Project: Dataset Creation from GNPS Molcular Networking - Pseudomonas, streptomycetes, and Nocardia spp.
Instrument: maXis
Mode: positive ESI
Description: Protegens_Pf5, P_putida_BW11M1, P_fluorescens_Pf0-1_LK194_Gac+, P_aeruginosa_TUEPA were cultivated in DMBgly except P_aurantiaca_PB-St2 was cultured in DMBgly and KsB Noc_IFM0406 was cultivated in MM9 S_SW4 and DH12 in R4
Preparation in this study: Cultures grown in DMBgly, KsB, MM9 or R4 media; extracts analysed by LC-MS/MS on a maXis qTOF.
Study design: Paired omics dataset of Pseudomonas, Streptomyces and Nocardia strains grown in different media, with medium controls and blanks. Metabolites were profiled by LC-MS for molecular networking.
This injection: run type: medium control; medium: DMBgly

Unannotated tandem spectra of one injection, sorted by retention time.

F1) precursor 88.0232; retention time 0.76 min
**very strong, >70%** 70.0651
**strong, 30-70%** 72.9378
**medium, 10-30%** 56.9646, 69.0327, 84.9591, 86.0594
**weak, <10%** 55.9341, 55.9808, 60.0456, 67.9746, 69.9943, 79.0192

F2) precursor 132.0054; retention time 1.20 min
**very strong, >70%** 80.9929, 99.0039
**strong, 30-70%** 60.9864, 62.9825, 78.9970, 84.9598, 86.0959, 88.0140, 88.9814, 104.0080, 108.9872, 122.0194
**medium, 10-30%** 67.0534, 88.9922, 90.9769, 90.9884, 97.0089, 105.0338, 106.9926, 116.9314, 118.9838, 126.9980

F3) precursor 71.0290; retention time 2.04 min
**very strong, >70%** 62.0159

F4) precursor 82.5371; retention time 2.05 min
**very strong, >70%** 71.0294, 80.0347
**strong, 30-70%** 63.0221, 64.9806, 67.0166, 68.0503, 72.0272, 80.9821
**medium, 10-30%** 81.0279

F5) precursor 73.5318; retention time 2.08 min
**very strong, >70%** 71.0293
**strong, 30-70%** 72.0281
**medium, 10-30%** 53.0185, 62.0232, 62.5256, 64.0038, 67.0206
**weak, <10%** 46.8837, 49.9872, 60.9883

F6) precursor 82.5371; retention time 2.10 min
**very strong, >70%** 71.0287
**strong, 30-70%** 56.9647, 79.0180, 80.9912
**medium, 10-30%** 55.9348, 60.9869, 61.0063, 65.9649, 70.0139, 78.9854, 80.0344

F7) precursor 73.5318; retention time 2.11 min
**very strong, >70%** 71.0292, 71.5301
**strong, 30-70%** 53.5190, 62.0228, 67.0211
**medium, 10-30%** 51.9868, 53.0173, 54.0177, 65.0045, 65.9993

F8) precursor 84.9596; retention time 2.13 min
**very strong, >70%** 84.9599
**medium, 10-30%** 56.9646, 83.0149
**weak, <10%** 55.0540, 60.9577, 65.9643, 66.9517, 66.9853, 68.9824, 71.0613, 79.0549, 80.9920, 81.0431, 82.9792, 83.0278

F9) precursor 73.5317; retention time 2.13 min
**very strong, >70%** 71.0299
**medium, 10-30%** 55.9342, 62.0232, 64.0034, 66.0008, 66.9292, 71.3162, 71.9297, 72.0271

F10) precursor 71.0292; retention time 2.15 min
**very strong, >70%** 66.0471, 71.0304

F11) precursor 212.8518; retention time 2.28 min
**very strong, >70%** 212.8523
**strong, 30-70%** 94.9297
**medium, 10-30%** 211.0863
**weak, <10%** 70.0655, 84.9598, 96.9286, 124.9236, 169.0768, 193.0776

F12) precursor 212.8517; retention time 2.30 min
**very strong, >70%** 94.9298, 212.8521
**medium, 10-30%** 96.9288, 211.0856
**weak, <10%** 70.0649, 84.9610, 193.0778, 194.0799

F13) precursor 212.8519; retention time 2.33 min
**very strong, >70%** 94.9303, 212.8525
**medium, 10-30%** 96.9286, 193.0765, 211.0876
**weak, <10%** 84.9587, 126.9219, 169.0760

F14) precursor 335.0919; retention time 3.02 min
**very strong, >70%** 188.0712
**medium, 10-30%** 131.0017, 146.0607, 151.0082, 205.0985, 261.0555, 263.0056
**weak, <10%** 169.0183, 189.0745, 199.0546, 217.0657, 219.9663, 243.0438, 244.9949, 279.0660

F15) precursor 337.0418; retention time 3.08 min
**very strong, >70%** 188.0709
**strong, 30-70%** 151.0080
**medium, 10-30%** 131.0018, 169.0187, 205.0976, 244.9952, 261.0553, 263.0050
**weak, <10%** 146.0599, 149.0121, 189.0746, 219.9668, 279.0648

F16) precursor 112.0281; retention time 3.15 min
**very strong, >70%** 56.9648, 82.9805
**strong, 30-70%** 110.0605
**medium, 10-30%** 66.0046, 75.0101, 84.0155, 86.9754, 93.0210
**weak, <10%** 65.0381, 72.9368, 90.9473, 92.0497, 97.9689, 100.9909

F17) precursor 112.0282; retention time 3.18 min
**very strong, >70%** 56.9648, 82.9806
**medium, 10-30%** 72.9374, 84.0154, 86.9755, 93.0207, 110.0610
**weak, <10%** 56.9988, 75.0099, 75.0441, 90.9473, 92.0491, 97.9686, 98.9762, 99.9486

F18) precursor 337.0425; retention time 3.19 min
**very strong, >70%** 151.0082
**strong, 30-70%** 131.0016, 169.0187, 188.0712, 244.9949, 263.0053
**medium, 10-30%** 149.0122, 219.9661
**weak, <10%** 205.0976, 223.0486, 244.9515, 245.9992, 261.0542

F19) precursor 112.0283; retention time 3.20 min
**very strong, >70%** 56.9648, 82.9805
**medium, 10-30%** 84.0153, 86.9757, 93.0201, 110.0602
**weak, <10%** 56.9989, 66.0048, 68.9821, 72.9371, 75.0098, 90.9479, 92.0507, 98.9758

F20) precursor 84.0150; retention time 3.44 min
**very strong, >70%** 56.9644
**medium, 10-30%** 69.0331
**weak, <10%** 67.0035, 67.0176

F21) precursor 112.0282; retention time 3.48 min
**very strong, >70%** 56.9647, 82.9808
**medium, 10-30%** 72.9370, 110.0604
**weak, <10%** 68.9821, 84.0156, 86.9751, 92.0498, 98.9756, 99.9491

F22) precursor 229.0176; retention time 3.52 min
**very strong, >70%** 209.0606
**medium, 10-30%** 135.0245, 137.0195
**weak, <10%** 114.9721, 115.9556, 161.0391, 163.9400, 173.0397, 186.9567, 191.0506, 210.0641

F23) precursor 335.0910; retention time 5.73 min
**very strong, >70%** 188.0709
**medium, 10-30%** 189.0745, 205.0979, 261.0550
**weak, <10%** 146.0601, 243.0456, 279.0655

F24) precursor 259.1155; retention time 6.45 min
**very strong, >70%** 146.0603
**medium, 10-30%** 120.0447, 186.0918, 215.1189, 223.0497
**weak, <10%** 95.0861, 130.0649, 131.0020, 147.0637, 149.0115, 158.0600, 174.1126, 187.0867, 188.0709, 201.1020, 207.0719, 211.0882, 259.1147

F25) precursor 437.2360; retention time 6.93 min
**very strong, >70%** 437.2367
**medium, 10-30%** 144.0813
**weak, <10%** 145.0843, 146.0874, 204.0185, 217.0978, 218.1014, 219.1043, 255.0451, 273.0559, 291.0654, 347.0919, 348.0956

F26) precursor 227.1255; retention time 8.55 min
**very strong, >70%** 209.1078, 227.1255
**medium, 10-30%** 115.0367, 135.0236, 148.1129, 149.1156, 189.1470, 207.1573, 209.0605, 210.1107
**weak, <10%** 117.0128, 118.0665, 123.0237, 125.0191, 131.0008, 137.0195, 153.0349, 155.0298, 161.0391, 173.0402, 207.0565, 213.1387

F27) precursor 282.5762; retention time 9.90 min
**very strong, >70%** 214.0183, 232.0289, 250.0394
**strong, 30-70%** 130.0655, 158.0605
**medium, 10-30%** 176.0711, 233.0323, 251.0426
**weak, <10%** 118.0647, 131.0688, 159.0632, 184.0078, 188.0382, 202.0190, 204.0503, 215.0217, 268.0502

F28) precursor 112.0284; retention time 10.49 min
**very strong, >70%** 82.9806
**strong, 30-70%** 56.9648
**medium, 10-30%** 66.0042, 75.0100, 84.0151, 86.9755, 93.0205, 110.0600
**weak, <10%** 72.9369, 86.9920, 90.9480, 98.9762, 100.9908

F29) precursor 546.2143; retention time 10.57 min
**very strong, >70%** 342.1246
**strong, 30-70%** 298.1349
**medium, 10-30%** 215.0821, 343.1278
**weak, <10%** 130.0655, 188.0704, 288.0989, 296.1182, 297.1253, 299.1376, 344.1367

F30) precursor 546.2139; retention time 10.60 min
**very strong, >70%** 342.1245
**strong, 30-70%** 215.0821, 298.1344
**medium, 10-30%** 130.0654, 343.1282
**weak, <10%** 216.0857, 296.1187, 297.1257, 299.1383, 332.1400, 344.1375

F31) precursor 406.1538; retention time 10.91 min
**very strong, >70%** 219.0908, 263.1173
**strong, 30-70%** 201.0802, 245.1065
**medium, 10-30%** 175.0652, 188.0709, 193.0757, 264.1208
**weak, <10%** 130.0653, 131.0377, 157.0540, 202.0847, 220.0938, 237.1013, 246.1111, 406.1540

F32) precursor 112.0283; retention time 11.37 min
**very strong, >70%** 56.9648, 82.9805
**medium, 10-30%** 75.0096, 84.0152, 86.9756, 93.0207, 110.0602
**weak, <10%** 56.9994, 66.0042, 68.9826, 86.9932, 87.0040, 98.9760

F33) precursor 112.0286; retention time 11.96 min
**very strong, >70%** 56.9649, 82.9805
**medium, 10-30%** 75.0099, 84.0150, 86.9752, 93.0204, 110.0599
**weak, <10%** 66.0044, 68.9822, 72.9376, 92.0491, 98.9752, 100.9921

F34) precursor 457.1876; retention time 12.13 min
**very strong, >70%** 188.0711, 270.1244
**strong, 30-70%** 83.0605
**medium, 10-30%** 146.0605, 189.0747, 271.1278, 457.1884

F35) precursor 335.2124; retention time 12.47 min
**very strong, >70%** 249.1395, 264.1628
**strong, 30-70%** 151.0083
**medium, 10-30%** 131.0017, 149.0126, 169.0187, 244.9957, 250.1428, 263.0057, 265.1660
**weak, <10%** 130.0657, 146.0606, 188.0706, 206.0940, 226.2171, 277.1698, 292.1939, 335.2121

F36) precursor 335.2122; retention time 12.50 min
**very strong, >70%** 249.1394, 264.1629
**strong, 30-70%** 151.0083
**medium, 10-30%** 131.0020, 149.0123, 169.0190, 244.9951, 250.1430, 263.0060, 265.1663
**weak, <10%** 188.0714, 226.2180, 292.1936, 335.2129

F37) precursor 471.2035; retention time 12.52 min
**very strong, >70%** 284.1403
**strong, 30-70%** 97.0762, 188.0711
**medium, 10-30%** 245.1081, 285.1434, 471.2047
**weak, <10%** 146.0600, 185.0714, 189.0747, 267.1140, 273.1031

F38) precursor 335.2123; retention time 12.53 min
**very strong, >70%** 249.1397, 264.1630
**strong, 30-70%** 151.0086, 244.9952, 263.0057
**medium, 10-30%** 131.0020, 149.0125, 169.0189, 188.0718, 250.1426, 265.1664
**weak, <10%** 130.0654, 146.0595, 222.1149, 226.2172, 277.1700, 292.1949, 335.2130

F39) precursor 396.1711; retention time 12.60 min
**very strong, >70%** 209.1078
**strong, 30-70%** 188.0713
**medium, 10-30%** 146.0604, 210.1117
**weak, <10%** 189.0743

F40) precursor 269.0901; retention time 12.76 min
**very strong, >70%** 226.1471
**medium, 10-30%** 177.0076, 211.1235, 227.1512
**weak, <10%** 131.0020, 149.0127

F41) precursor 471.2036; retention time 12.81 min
**very strong, >70%** 188.0712, 284.1401
**strong, 30-70%** 97.0764
**medium, 10-30%** 146.0605, 285.1436, 471.2042
**weak, <10%** 98.0794, 189.0747

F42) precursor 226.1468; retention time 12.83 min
**very strong, >70%** 211.1236
**strong, 30-70%** 184.1003
**medium, 10-30%** 183.0918, 198.1865, 209.0609, 212.1272
**weak, <10%** 88.0760, 125.0191, 131.0014, 135.0246, 137.0191, 185.1043, 207.0554, 226.1479

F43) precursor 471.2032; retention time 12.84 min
**very strong, >70%** 188.0712, 284.1402
**strong, 30-70%** 97.0763
**medium, 10-30%** 146.0606, 189.0748, 285.1431, 471.2039

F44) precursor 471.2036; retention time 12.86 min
**very strong, >70%** 188.0712, 284.1404
**strong, 30-70%** 97.0764
**medium, 10-30%** 146.0605, 285.1438, 471.2044
**weak, <10%** 144.0818, 189.0744

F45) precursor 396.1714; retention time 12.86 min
**very strong, >70%** 209.1079
**strong, 30-70%** 188.0712
**medium, 10-30%** 146.0601, 210.1112, 280.1089
**weak, <10%** 211.1236

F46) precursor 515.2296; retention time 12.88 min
**very strong, >70%** 328.1667
**strong, 30-70%** 141.1024, 188.0711
**medium, 10-30%** 312.1139, 329.1696, 515.2308
**weak, <10%** 146.0600, 212.1081, 313.1165

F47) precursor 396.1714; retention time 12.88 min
**very strong, >70%** 209.1081
**strong, 30-70%** 188.0714
**medium, 10-30%** 146.0607, 210.1113, 211.1232, 280.1089
**weak, <10%** 144.0812, 189.0743, 191.1548, 267.1141, 378.2184

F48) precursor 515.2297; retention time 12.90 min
**very strong, >70%** 328.1666
**strong, 30-70%** 188.0712
**medium, 10-30%** 141.1026, 312.1141, 329.1703, 515.2302
**weak, <10%** 313.1164

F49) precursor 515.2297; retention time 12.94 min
**very strong, >70%** 328.1665
**strong, 30-70%** 141.1029, 188.0711
**medium, 10-30%** 312.1143, 329.1702, 515.2313

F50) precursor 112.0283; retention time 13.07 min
**very strong, >70%** 56.9648, 82.9805
**medium, 10-30%** 66.0045, 75.0100, 84.0157, 86.9755, 93.0207, 110.0604
**weak, <10%** 56.9990, 72.9372, 87.0049, 98.9753, 100.9915

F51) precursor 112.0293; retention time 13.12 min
**very strong, >70%** 56.9648, 82.9805
**weak, <10%** 72.9369, 86.9754, 98.9754, 99.9479

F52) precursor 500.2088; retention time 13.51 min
**very strong, >70%** 184.0877, 312.1141
**strong, 30-70%** 188.0712
**medium, 10-30%** 185.0907, 213.0664, 313.1173, 371.1517
**weak, <10%** 130.0655, 146.0607, 185.0719, 189.0748, 195.0560, 372.1544

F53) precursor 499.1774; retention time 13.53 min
**very strong, >70%** 184.0876, 312.1141
**strong, 30-70%** 188.0711
**medium, 10-30%** 195.0561, 213.0668, 313.1171, 371.1516
**weak, <10%** 130.0656, 144.0814, 146.0605, 185.0718, 185.0913, 189.0747, 295.1456, 372.1554

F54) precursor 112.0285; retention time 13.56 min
**very strong, >70%** 82.9809
**strong, 30-70%** 56.9648
**medium, 10-30%** 84.0155, 86.9756, 93.0205
**weak, <10%** 56.9990, 66.0043, 75.0099, 98.9751, 110.0603

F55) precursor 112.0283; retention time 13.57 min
**very strong, >70%** 56.9647, 82.9805
**medium, 10-30%** 75.0100, 84.0153, 86.9751, 93.0209
**weak, <10%** 56.9994, 66.0046, 68.9824, 83.9840, 98.9756, 100.9903, 110.0603

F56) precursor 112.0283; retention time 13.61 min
**very strong, >70%** 56.9647, 82.9805
**medium, 10-30%** 66.0048, 75.0098, 84.0155, 86.9754, 93.0203
**weak, <10%** 56.9996, 60.9580, 68.9822, 72.9372, 98.9761, 110.0598

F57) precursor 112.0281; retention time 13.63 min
**very strong, >70%** 56.9647, 82.9805
**medium, 10-30%** 66.0046, 84.0155, 86.9753, 93.0206, 110.0603
**weak, <10%** 56.9989, 75.0101, 92.0495, 98.9754, 100.9914

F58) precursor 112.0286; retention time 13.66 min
**very strong, >70%** 82.9807
**strong, 30-70%** 56.9648
**medium, 10-30%** 66.0048, 84.0152, 86.9756, 93.0207
**weak, <10%** 56.9992, 75.0100, 98.9755, 100.9912, 110.0602

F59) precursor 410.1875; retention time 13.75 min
**very strong, >70%** 223.1238
**medium, 10-30%** 146.0607, 188.0713, 224.1276
**weak, <10%** 281.1299

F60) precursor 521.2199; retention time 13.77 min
**very strong, >70%** 334.1563
**medium, 10-30%** 188.0711, 335.1592, 521.2206
**weak, <10%** 336.1680
